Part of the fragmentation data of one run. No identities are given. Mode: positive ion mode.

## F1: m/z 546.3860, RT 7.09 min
133.087, 177; 534.884, 341; 535.390, 295; 535.891, 184; 537.363, 191; 537.863, 142; 543.396, 1000; 543.899, 834; 544.400, 463; 546.378, 767

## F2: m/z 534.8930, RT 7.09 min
111.076, 419; 133.090, 1000; 163.000, 435; 166.090, 435; 419.054, 451; 504.319, 403; 523.327, 725; 532.312, 661; 532.351, 516; 533.381, 532

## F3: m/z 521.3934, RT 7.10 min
133.085, 154; 177.112, 99; 285.280, 108; 472.830, 103; 512.873, 1000; 513.373, 865; 513.873, 262; 515.348, 406; 515.853, 273; 516.351, 94

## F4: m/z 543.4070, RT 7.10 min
133.088, 206; 141.113, 169; 177.112, 244; 233.179, 175; 436.780, 180; 494.834, 265; 497.819, 180; 534.886, 1000; 535.385, 370; 537.361, 392

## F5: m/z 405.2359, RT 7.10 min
163.147, 68; 195.131, 65; 231.064, 65; 294.202, 68; 325.127, 72; 325.272, 1000; 326.273, 325; 329.256, 68; 331.232, 68; 398.257, 79

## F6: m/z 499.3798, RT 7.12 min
133.086, 109; 177.113, 64; 392.748, 124; 490.858, 1000; 491.359, 591; 491.860, 293; 492.355, 70; 493.336, 394; 493.835, 243; 497.353, 89

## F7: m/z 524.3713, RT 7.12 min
133.087, 260; 143.113, 267; 512.867, 340; 513.373, 660; 515.351, 500; 515.851, 267; 521.384, 720; 521.887, 1000; 522.396, 440; 524.367, 726

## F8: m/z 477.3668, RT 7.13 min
133.087, 101; 177.113, 62; 285.279, 69; 370.734, 77; 468.845, 1000; 469.347, 401; 469.847, 124; 470.347, 59; 471.322, 250; 471.824, 203

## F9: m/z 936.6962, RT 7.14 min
113.064, 21; 177.107, 32; 227.194, 32; 241.111, 22; 405.147, 21; 441.272, 25; 604.405, 20; 919.662, 58; 920.672, 29; 936.682, 1000

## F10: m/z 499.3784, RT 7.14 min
177.111, 212; 395.231, 159; 482.352, 171; 490.860, 1000; 491.358, 302; 491.858, 465; 493.334, 396; 493.840, 261; 494.344, 200; 497.357, 527

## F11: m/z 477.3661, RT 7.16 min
133.092, 120; 144.077, 114; 327.767, 114; 371.241, 130; 468.846, 1000; 469.347, 459; 469.849, 139; 471.324, 353; 471.823, 255; 475.330, 120

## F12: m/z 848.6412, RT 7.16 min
197.226, 31; 221.140, 38; 265.164, 42; 309.192, 29; 373.320, 28; 397.248, 25; 807.991, 28; 831.610, 95; 832.614, 37; 848.632, 1000

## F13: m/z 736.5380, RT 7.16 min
133.088, 63; 168.103, 34; 177.115, 48; 221.141, 32; 309.278, 30; 460.302, 39; 543.385, 34; 732.569, 71; 733.570, 49; 736.527, 1000

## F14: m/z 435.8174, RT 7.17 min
133.087, 154; 188.103, 156; 318.193, 193; 329.188, 199; 417.336, 197; 424.819, 421; 425.319, 413; 425.816, 219; 427.298, 1000; 427.799, 526

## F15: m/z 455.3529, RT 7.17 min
340.206, 139; 349.227, 152; 369.316, 122; 446.835, 1000; 447.329, 271; 447.833, 179; 448.338, 129; 449.309, 517; 449.804, 182; 453.370, 146

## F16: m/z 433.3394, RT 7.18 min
141.114, 283; 197.224, 141; 210.114, 138; 318.204, 177; 329.187, 373; 417.339, 214; 424.818, 1000; 425.320, 453; 427.297, 870; 427.800, 489

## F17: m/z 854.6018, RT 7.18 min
131.000, 175; 133.067, 493; 311.293, 247; 439.309, 169; 562.356, 188; 667.668, 182; 833.607, 195; 850.634, 1000; 851.644, 850; 852.646, 325

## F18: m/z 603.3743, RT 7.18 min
117.094, 57; 171.137, 61; 196.124, 66; 213.113, 93; 223.131, 59; 308.141, 135; 313.176, 1000; 314.181, 172; 314.240, 61; 579.907, 59

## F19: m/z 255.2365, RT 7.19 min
121.102, 364; 135.117, 550; 139.112, 455; 149.133, 479; 153.128, 431; 163.148, 383; 167.143, 231; 219.212, 1000; 220.215, 321; 237.222, 722

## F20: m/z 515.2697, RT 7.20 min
135.045, 45; 142.939, 129; 347.260, 39; 350.258, 99; 360.267, 39; 397.272, 43; 471.230, 46; 472.246, 42; 513.354, 168; 515.262, 1000

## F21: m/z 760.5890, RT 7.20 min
133.086, 428; 177.112, 197; 285.277, 121; 329.302, 197; 397.242, 110; 441.271, 134; 471.232, 118; 743.552, 1000; 744.556, 790; 746.554, 147

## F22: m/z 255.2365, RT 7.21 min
107.086, 304; 121.102, 272; 123.118, 270; 125.094, 265; 125.130, 262; 135.118, 249; 149.133, 516; 153.126, 460; 219.211, 1000; 237.224, 317

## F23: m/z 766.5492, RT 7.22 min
133.088, 474; 177.111, 267; 221.157, 193; 283.268, 167; 286.280, 173; 746.558, 240; 762.585, 1000; 763.351, 173; 763.584, 880; 764.992, 254

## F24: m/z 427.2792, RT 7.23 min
125.137, 78; 133.085, 235; 151.097, 853; 152.102, 123; 155.176, 126; 188.129, 96; 285.274, 84; 347.318, 1000; 348.320, 244; 349.325, 117

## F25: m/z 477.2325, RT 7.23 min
95.050, 55; 103.054, 46; 130.119, 50; 157.097, 50; 169.099, 48; 244.180, 46; 255.222, 55; 377.287, 52; 389.172, 57; 477.226, 1000

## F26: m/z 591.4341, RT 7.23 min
105.069, 78; 301.138, 70; 301.209, 94; 304.263, 286; 311.293, 81; 369.297, 81; 411.361, 1000; 412.365, 324; 429.373, 130; 449.252, 101

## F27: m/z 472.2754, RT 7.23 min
91.055, 655; 133.070, 517; 187.112, 379; 199.172, 1000; 219.176, 603; 227.104, 379; 239.069, 396; 291.175, 379; 315.273, 414; 469.298, 396

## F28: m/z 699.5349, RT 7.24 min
133.086, 645; 177.113, 540; 221.142, 443; 265.161, 241; 283.262, 206; 285.281, 1000; 309.191, 298; 329.304, 426; 503.304, 250; 683.503, 272

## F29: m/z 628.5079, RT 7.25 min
133.087, 184; 177.111, 145; 221.143, 66; 283.264, 260; 285.279, 80; 329.300, 90; 416.253, 70; 611.474, 570; 612.472, 100; 628.499, 1000

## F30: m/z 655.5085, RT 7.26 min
133.086, 1000; 177.112, 659; 221.140, 222; 265.167, 154; 283.261, 165; 285.278, 482; 309.189, 134; 329.305, 449; 459.280, 315; 655.500, 826

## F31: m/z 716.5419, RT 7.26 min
177.092, 60; 177.112, 73; 199.137, 56; 227.204, 54; 235.809, 51; 243.153, 79; 329.304, 77; 335.184, 51; 699.525, 150; 716.549, 1000

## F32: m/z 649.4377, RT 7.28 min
133.087, 790; 283.265, 822; 284.265, 597; 287.152, 484; 290.165, 452; 307.262, 516; 311.295, 1000; 313.296, 645; 605.398, 565; 647.337, 1000

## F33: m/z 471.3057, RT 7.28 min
125.099, 54; 133.087, 116; 159.144, 56; 195.122, 248; 286.284, 58; 391.187, 70; 391.341, 1000; 392.346, 256; 409.198, 52; 455.341, 60

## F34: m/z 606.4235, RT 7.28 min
133.085, 134; 283.263, 1000; 284.268, 271; 311.294, 147; 597.895, 257; 598.397, 161; 598.895, 130; 600.897, 120; 603.319, 212; 604.391, 137

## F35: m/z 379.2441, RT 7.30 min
105.034, 29; 177.070, 39; 203.074, 111; 204.081, 139; 205.081, 36; 232.076, 223; 233.082, 67; 250.087, 1000; 251.089, 198; 252.096, 21

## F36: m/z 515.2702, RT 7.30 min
177.093, 431; 243.128, 333; 303.202, 333; 348.245, 361; 388.201, 320; 391.340, 486; 411.312, 347; 436.401, 514; 499.105, 347; 513.357, 1000

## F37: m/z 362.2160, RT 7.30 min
105.033, 172; 163.076, 331; 176.061, 114; 177.069, 113; 203.074, 318; 204.081, 240; 205.082, 109; 232.077, 924; 250.087, 1000; 251.090, 219

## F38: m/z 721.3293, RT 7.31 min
177.094, 660; 177.115, 396; 178.098, 471; 227.201, 339; 232.080, 349; 233.082, 330; 250.091, 1000; 251.093, 311; 365.137, 500; 719.461, 425

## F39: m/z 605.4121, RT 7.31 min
166.994, 316; 177.110, 463; 229.815, 305; 283.261, 1000; 284.278, 421; 311.295, 316; 316.155, 284; 325.210, 316; 603.314, 863; 603.423, 431

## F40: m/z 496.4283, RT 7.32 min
133.087, 137; 177.112, 126; 283.175, 241; 285.279, 126; 329.307, 61; 413.323, 456; 414.325, 232; 479.394, 1000; 480.396, 318; 481.399, 91

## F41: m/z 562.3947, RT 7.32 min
117.091, 140; 225.188, 133; 263.238, 543; 281.243, 270; 283.264, 1000; 284.267, 210; 553.875, 360; 554.375, 324; 554.884, 163; 556.346, 203

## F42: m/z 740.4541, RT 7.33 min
204.083, 188; 227.201, 309; 232.074, 210; 233.081, 210; 250.086, 338; 311.297, 180; 362.208, 239; 379.281, 746; 380.278, 224; 384.190, 1000

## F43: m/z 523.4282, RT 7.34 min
133.087, 532; 177.113, 595; 221.139, 137; 283.174, 122; 283.264, 1000; 284.266, 674; 285.281, 173; 327.202, 237; 479.393, 144; 521.211, 141

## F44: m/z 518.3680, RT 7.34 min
133.087, 141; 283.264, 1000; 284.266, 247; 509.851, 344; 510.351, 323; 512.322, 198; 512.834, 119; 515.267, 387; 515.351, 173; 516.264, 114

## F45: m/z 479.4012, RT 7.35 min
133.086, 1000; 177.111, 761; 195.120, 210; 221.137, 148; 239.148, 350; 283.177, 522; 283.261, 412; 285.278, 255; 329.300, 193; 477.356, 144

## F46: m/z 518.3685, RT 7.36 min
133.089, 128; 283.263, 1000; 284.266, 335; 509.844, 396; 510.353, 228; 512.325, 312; 512.830, 174; 515.262, 104; 516.264, 181; 516.324, 87

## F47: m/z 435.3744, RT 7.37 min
133.087, 1000; 141.163, 93; 151.094, 128; 177.113, 223; 195.122, 128; 197.225, 110; 239.150, 459; 241.253, 120; 285.279, 113; 391.341, 195

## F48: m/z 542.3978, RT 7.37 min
283.264, 1000; 284.266, 253; 311.299, 134; 533.876, 180; 534.377, 187; 536.346, 155; 536.862, 100; 540.378, 105; 540.443, 178; 542.392, 907

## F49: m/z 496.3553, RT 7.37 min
283.264, 817; 348.668, 195; 411.139, 201; 413.323, 189; 461.366, 244; 479.397, 1000; 480.394, 280; 487.833, 244; 490.310, 408; 496.348, 530

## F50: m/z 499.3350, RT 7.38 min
133.088, 198; 283.262, 641; 284.267, 298; 479.390, 214; 480.395, 267; 481.394, 313; 488.331, 298; 496.419, 389; 497.361, 1000; 497.415, 351

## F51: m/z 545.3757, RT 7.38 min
124.081, 132; 283.264, 1000; 284.268, 362; 533.872, 175; 534.381, 199; 534.885, 233; 542.391, 408; 542.894, 377; 543.376, 110; 545.370, 479

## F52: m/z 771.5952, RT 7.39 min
115.112, 409; 117.091, 116; 173.154, 1000; 174.155, 193; 175.132, 136; 177.112, 178; 231.195, 638; 289.236, 193; 311.295, 285; 677.477, 172

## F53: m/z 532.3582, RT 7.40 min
133.084, 92; 221.138, 120; 243.100, 126; 435.367, 1000; 436.374, 182; 437.369, 86; 452.393, 375; 453.395, 157; 529.343, 102; 530.355, 89

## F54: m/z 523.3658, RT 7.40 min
283.264, 1000; 284.264, 248; 511.864, 204; 512.360, 126; 512.858, 64; 514.340, 122; 514.841, 196; 520.380, 232; 520.879, 176; 521.200, 114

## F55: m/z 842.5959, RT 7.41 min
155.070, 30; 173.152, 27; 177.119, 31; 283.263, 807; 284.265, 206; 285.270, 26; 825.558, 190; 826.562, 74; 827.562, 54; 842.583, 1000

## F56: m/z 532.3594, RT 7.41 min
119.088, 87; 263.125, 63; 435.367, 1000; 436.375, 244; 437.370, 60; 452.393, 432; 453.392, 135; 457.346, 51; 529.352, 65; 530.352, 60

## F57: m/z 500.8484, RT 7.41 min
133.085, 108; 283.263, 1000; 284.267, 336; 457.327, 60; 489.854, 267; 490.353, 108; 492.327, 308; 492.835, 107; 498.358, 299; 498.868, 136

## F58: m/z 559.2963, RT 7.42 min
142.942, 104; 239.086, 52; 309.280, 106; 311.298, 80; 347.256, 65; 391.276, 62; 439.342, 65; 521.387, 75; 557.395, 63; 559.290, 1000

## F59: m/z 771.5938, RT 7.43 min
115.112, 251; 117.090, 132; 173.154, 1000; 174.156, 121; 231.196, 413; 232.201, 105; 233.175, 114; 289.239, 134; 347.281, 85; 771.586, 158

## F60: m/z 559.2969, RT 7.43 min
138.102, 46; 142.942, 67; 215.091, 52; 265.105, 61; 283.171, 46; 283.259, 70; 309.281, 152; 311.288, 111; 480.424, 83; 559.289, 1000

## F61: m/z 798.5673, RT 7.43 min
283.265, 1000; 284.265, 180; 311.290, 42; 748.492, 38; 781.529, 246; 782.531, 83; 794.570, 345; 795.568, 296; 796.581, 116; 798.556, 585

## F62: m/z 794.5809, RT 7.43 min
125.097, 85; 268.133, 88; 283.264, 1000; 284.267, 85; 724.457, 88; 781.518, 376; 790.613, 244; 791.608, 190; 792.486, 88; 792.636, 139

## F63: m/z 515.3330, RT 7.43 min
105.035, 143; 133.086, 305; 177.112, 97; 197.228, 116; 239.150, 103; 283.266, 100; 435.369, 1000; 436.370, 327; 437.376, 105; 513.351, 219

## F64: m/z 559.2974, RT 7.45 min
117.089, 494; 133.086, 624; 142.941, 471; 309.280, 624; 310.285, 494; 311.292, 424; 439.337, 424; 479.392, 941; 480.428, 1000; 547.849, 518

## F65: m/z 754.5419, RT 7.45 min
283.264, 1000; 284.266, 156; 305.165, 94; 327.778, 88; 365.132, 159; 617.812, 88; 737.494, 399; 738.506, 241; 739.498, 134; 747.041, 82

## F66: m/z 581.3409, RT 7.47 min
133.087, 74; 177.112, 38; 232.128, 44; 309.278, 106; 310.283, 70; 457.353, 59; 485.299, 29; 501.375, 1000; 502.380, 296; 503.382, 97

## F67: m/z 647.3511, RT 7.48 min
102.067, 57; 133.088, 43; 151.035, 73; 283.262, 85; 337.106, 68; 483.370, 46; 527.392, 315; 528.396, 80; 567.384, 75; 647.342, 1000

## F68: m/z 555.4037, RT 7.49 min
133.091, 167; 283.154, 136; 309.279, 1000; 310.284, 186; 479.390, 391; 546.880, 403; 547.887, 143; 549.366, 182; 549.862, 205; 555.397, 934

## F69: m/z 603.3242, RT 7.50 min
160.945, 270; 181.120, 270; 195.060, 440; 327.195, 600; 329.299, 310; 395.311, 330; 483.368, 570; 499.363, 400; 523.417, 1000; 524.422, 770

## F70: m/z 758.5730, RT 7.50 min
133.088, 70; 283.263, 1000; 284.267, 255; 311.294, 63; 415.339, 73; 416.334, 44; 741.537, 276; 742.544, 76; 744.560, 44; 756.042, 41

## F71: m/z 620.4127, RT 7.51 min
91.053, 34; 221.141, 41; 480.415, 35; 523.421, 287; 524.424, 115; 540.447, 1000; 541.451, 269; 542.450, 58; 545.400, 223; 605.417, 41

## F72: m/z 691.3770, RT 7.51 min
142.938, 139; 243.128, 118; 284.119, 136; 391.284, 150; 527.393, 132; 571.417, 1000; 572.424, 268; 587.419, 147; 590.435, 168; 591.428, 182

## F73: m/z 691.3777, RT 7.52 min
142.938, 166; 239.089, 263; 283.117, 141; 287.153, 180; 309.133, 194; 391.277, 180; 571.419, 1000; 572.423, 411; 590.431, 150; 611.418, 132

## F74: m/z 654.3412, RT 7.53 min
239.039, 113; 337.026, 317; 338.025, 172; 393.088, 129; 581.239, 110; 609.434, 188; 637.304, 1000; 638.312, 411; 639.318, 181; 651.356, 117

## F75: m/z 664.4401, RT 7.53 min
155.122, 43; 283.177, 41; 336.251, 41; 567.444, 203; 568.450, 114; 584.474, 1000; 585.476, 375; 586.478, 114; 587.479, 61; 589.425, 212

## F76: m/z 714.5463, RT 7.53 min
177.111, 44; 283.264, 992; 284.266, 184; 589.424, 53; 590.427, 44; 633.454, 321; 634.456, 102; 697.506, 138; 698.510, 60; 714.537, 1000

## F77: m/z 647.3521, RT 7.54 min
177.111, 264; 239.083, 236; 243.123, 264; 265.167, 286; 283.115, 236; 371.226, 229; 527.392, 1000; 528.397, 364; 567.448, 907; 568.456, 307

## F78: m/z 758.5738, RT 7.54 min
133.087, 115; 142.114, 99; 283.170, 118; 283.262, 1000; 284.271, 146; 633.457, 298; 677.476, 286; 678.482, 96; 741.531, 161; 742.528, 99

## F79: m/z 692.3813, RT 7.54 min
142.939, 101; 195.062, 109; 239.087, 193; 265.100, 90; 283.111, 104; 571.418, 1000; 572.422, 408; 573.426, 101; 587.412, 87; 611.470, 176

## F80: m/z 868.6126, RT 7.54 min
125.095, 102; 271.143, 98; 309.280, 598; 310.280, 171; 311.279, 98; 735.400, 171; 736.410, 138; 747.527, 110; 851.558, 167; 868.600, 1000

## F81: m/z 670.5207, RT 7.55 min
133.087, 31; 177.111, 31; 221.145, 39; 283.264, 1000; 284.267, 190; 589.428, 618; 590.430, 164; 653.482, 223; 654.486, 48; 655.486, 35

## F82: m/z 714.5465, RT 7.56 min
133.084, 91; 177.112, 120; 283.263, 924; 284.269, 104; 629.507, 83; 633.454, 1000; 634.457, 450; 635.458, 135; 697.508, 234; 711.509, 125

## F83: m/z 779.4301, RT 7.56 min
309.277, 57; 659.470, 252; 660.472, 137; 661.472, 30; 678.487, 83; 679.487, 55; 680.488, 34; 699.522, 26; 763.516, 39; 779.420, 1000

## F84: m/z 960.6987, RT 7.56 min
123.082, 87; 209.121, 84; 309.279, 1000; 310.283, 105; 692.224, 98; 823.449, 192; 824.459, 91; 956.535, 125; 957.520, 115; 958.636, 91

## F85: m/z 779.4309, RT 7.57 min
287.145, 23; 309.278, 48; 659.474, 177; 660.475, 76; 661.474, 21; 678.485, 77; 679.485, 66; 699.525, 32; 763.522, 39; 779.421, 1000

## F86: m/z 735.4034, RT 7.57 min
177.111, 35; 239.083, 30; 309.274, 41; 615.446, 301; 616.445, 123; 617.445, 35; 634.454, 85; 635.460, 67; 655.501, 54; 735.394, 1000

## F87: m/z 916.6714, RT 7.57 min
309.279, 1000; 310.281, 339; 319.934, 136; 321.929, 158; 411.938, 108; 453.950, 106; 565.964, 125; 677.979, 296; 789.988, 287; 912.498, 140

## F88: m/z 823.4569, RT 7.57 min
309.278, 29; 703.496, 183; 704.498, 114; 705.507, 37; 721.506, 52; 722.512, 142; 723.514, 93; 743.530, 34; 820.573, 30; 823.447, 1000

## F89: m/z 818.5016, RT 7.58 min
135.086, 31; 233.069, 35; 703.498, 59; 704.500, 37; 717.558, 80; 718.564, 77; 721.506, 1000; 722.509, 625; 723.511, 176; 724.514, 69

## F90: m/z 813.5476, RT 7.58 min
133.085, 57; 189.045, 68; 339.283, 62; 419.249, 64; 716.276, 57; 716.552, 756; 717.553, 504; 718.566, 114; 721.506, 1000; 722.508, 142

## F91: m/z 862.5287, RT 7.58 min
649.413, 36; 747.519, 85; 760.586, 30; 762.587, 77; 763.607, 30; 765.534, 1000; 766.535, 521; 767.534, 118; 780.411, 31; 859.578, 31

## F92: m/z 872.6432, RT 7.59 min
309.279, 511; 310.283, 79; 383.303, 37; 748.519, 36; 855.602, 86; 856.614, 28; 868.476, 69; 869.471, 37; 870.486, 43; 872.631, 1000

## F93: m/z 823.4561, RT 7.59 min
173.154, 52; 227.197, 60; 309.282, 131; 441.229, 87; 703.492, 335; 704.504, 133; 721.503, 93; 722.504, 163; 723.516, 144; 823.445, 1000

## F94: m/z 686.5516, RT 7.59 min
211.239, 469; 265.165, 469; 300.232, 510; 311.290, 1000; 312.743, 510; 340.233, 531; 589.429, 694; 623.424, 490; 669.521, 980; 670.521, 531

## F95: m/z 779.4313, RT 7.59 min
177.111, 77; 309.286, 86; 339.290, 119; 659.470, 365; 660.468, 205; 660.503, 125; 677.486, 92; 678.485, 166; 679.485, 229; 779.421, 1000

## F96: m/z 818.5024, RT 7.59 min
178.115, 33; 213.119, 34; 703.490, 30; 718.555, 34; 721.508, 1000; 722.511, 569; 723.519, 47; 724.521, 54; 743.547, 33; 813.530, 37

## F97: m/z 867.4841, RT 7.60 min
113.096, 92; 296.098, 92; 309.278, 305; 481.361, 92; 747.520, 92; 748.516, 92; 765.531, 224; 766.536, 305; 767.537, 251; 867.475, 1000

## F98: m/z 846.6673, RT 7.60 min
173.154, 740; 231.193, 1000; 233.178, 620; 289.238, 540; 339.287, 360; 425.306, 320; 435.203, 350; 751.511, 450; 765.532, 670; 829.623, 470

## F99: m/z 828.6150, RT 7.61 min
115.113, 125; 173.153, 188; 231.196, 171; 233.172, 80; 309.278, 748; 310.281, 180; 419.245, 84; 441.223, 102; 811.581, 87; 828.604, 1000

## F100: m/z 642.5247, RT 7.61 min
133.085, 354; 211.089, 207; 251.154, 233; 265.162, 207; 364.286, 241; 625.487, 1000; 626.489, 457; 636.956, 405; 637.447, 302; 638.444, 224

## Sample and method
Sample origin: Homo sapiens
Mass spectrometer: maXis
Material: skin swab
Data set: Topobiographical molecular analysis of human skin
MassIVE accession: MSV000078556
